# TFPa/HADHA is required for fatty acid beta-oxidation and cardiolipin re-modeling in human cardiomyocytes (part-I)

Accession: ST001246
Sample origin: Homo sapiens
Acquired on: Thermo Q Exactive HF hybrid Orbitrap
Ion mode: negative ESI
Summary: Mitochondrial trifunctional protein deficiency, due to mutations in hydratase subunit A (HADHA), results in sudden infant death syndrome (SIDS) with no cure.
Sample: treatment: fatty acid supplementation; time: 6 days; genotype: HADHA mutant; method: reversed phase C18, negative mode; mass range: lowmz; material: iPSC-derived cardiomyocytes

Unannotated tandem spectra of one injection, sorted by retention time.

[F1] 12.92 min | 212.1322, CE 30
Mz: [148.1122, 146.0966, 92.0493, 141.0006, 136.0426, 156.0113, 212.1359, 134.0272]
height: [100, 41, 30, 28, 20, 18, 8, 5]

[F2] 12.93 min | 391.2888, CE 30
Mz: [331.2683, 79.1005, 82.9268, 278.2059]
height: [100, 57, 51, 49]

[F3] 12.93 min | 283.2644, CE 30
Mz: [283.2643, 200.9444, 201.0250, 118.9683]
height: [100, 6, 1, 1]

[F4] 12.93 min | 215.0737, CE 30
Mz: [215.0736, 149.1159, 147.0995, 142.9959, 182.8582, 138.0387, 93.0526, 88.9716, 159.0116, 75.0096]
height: [100, 8, 5, 3, 2, 1, 1, 1, 1, 1]

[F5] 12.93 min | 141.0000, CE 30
Mz: [71.3572]
height: [100]

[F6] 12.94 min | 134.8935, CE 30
Mz: [134.8936, 99.9245]
height: [100, 2]

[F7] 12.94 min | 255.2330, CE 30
Mz: [255.2330, 217.5930]
height: [100, 2]

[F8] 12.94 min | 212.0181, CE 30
Mz: [148.1122, 146.0966, 92.0493, 141.0004, 136.0425, 156.0114, 134.0272]
height: [100, 45, 27, 27, 19, 17, 6]

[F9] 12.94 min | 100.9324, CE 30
Mz: [100.9324, 99.9246, 100.9666, 99.9042]
height: [100, 71, 3, 1]

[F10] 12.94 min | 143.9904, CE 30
Mz: [99.9240, 77.9986]
height: [100, 78]

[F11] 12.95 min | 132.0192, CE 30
Mz: [77.0131, 91.0290, 109.8668]
height: [100, 45, 21]

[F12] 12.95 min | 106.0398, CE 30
Mz: [106.0399, 102.1520, 87.4648]
height: [100, 3, 3]

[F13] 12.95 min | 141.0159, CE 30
Mz: [74.3483, 135.7253, 131.1436]
height: [100, 98, 92]

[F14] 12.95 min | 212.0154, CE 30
Mz: [148.1122, 146.0965, 141.0004, 92.0493, 136.0427, 156.0116]
height: [100, 46, 30, 28, 26, 22]

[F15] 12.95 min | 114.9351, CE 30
Mz: [114.9342, 97.9299, 74.9462]
height: [100, 13, 2]

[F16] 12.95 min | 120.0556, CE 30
Mz: [120.0556, 120.0188, 119.9232, 120.0084]
height: [100, 10, 9, 6]

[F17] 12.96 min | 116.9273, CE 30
Mz: [116.9273, 99.9246]
height: [100, 22]

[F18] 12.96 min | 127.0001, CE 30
Mz: [105.9424, 93.4670]
height: [100, 88]

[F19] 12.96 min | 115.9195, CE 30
Mz: [115.9196, 89.0130, 99.9245]
height: [100, 43, 29]

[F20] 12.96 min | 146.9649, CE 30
Mz: [146.9644, 70.4971, 97.8746, 122.2173, 97.3703]
height: [100, 97, 93, 88, 84]

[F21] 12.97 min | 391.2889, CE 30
Mz: [331.2674, 130.9028, 309.3232, 287.1451]
height: [100, 23, 20, 19]

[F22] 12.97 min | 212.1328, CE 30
Mz: [148.1122, 146.0966, 141.0004, 92.0493, 136.0428, 156.0116]
height: [100, 44, 32, 30, 25, 22]

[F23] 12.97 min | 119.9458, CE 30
Mz: [108.8424]
height: [100]

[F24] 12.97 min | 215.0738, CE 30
Mz: [215.0735, 149.1158, 182.8576, 147.0993, 143.9994, 93.0525, 189.0267]
height: [100, 12, 6, 5, 2, 1, 1]

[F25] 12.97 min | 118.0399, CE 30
Mz: [100.9247, 118.0399, 91.0288, 84.9699]
height: [100, 68, 38, 8]

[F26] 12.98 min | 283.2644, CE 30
Mz: [283.2644, 200.9437, 201.0255, 94.9240, 119.9225, 224.9076, 200.8889, 92.9277]
height: [100, 6, 3, 1, 1, 1, 1, 1]

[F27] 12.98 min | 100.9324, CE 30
Mz: [100.9324, 99.9246, 100.9665]
height: [100, 72, 4]

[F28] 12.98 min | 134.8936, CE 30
Mz: [134.8936, 99.9248, 109.9113]
height: [100, 1, 1]

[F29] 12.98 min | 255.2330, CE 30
Mz: [255.2330, 217.5868, 154.9467]
height: [100, 1, 1]

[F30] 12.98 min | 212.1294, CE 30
Mz: [148.1122, 146.0965, 141.0004, 92.0493, 136.0426, 156.0116, 134.0270, 212.1322]
height: [100, 47, 31, 30, 23, 23, 6, 6]
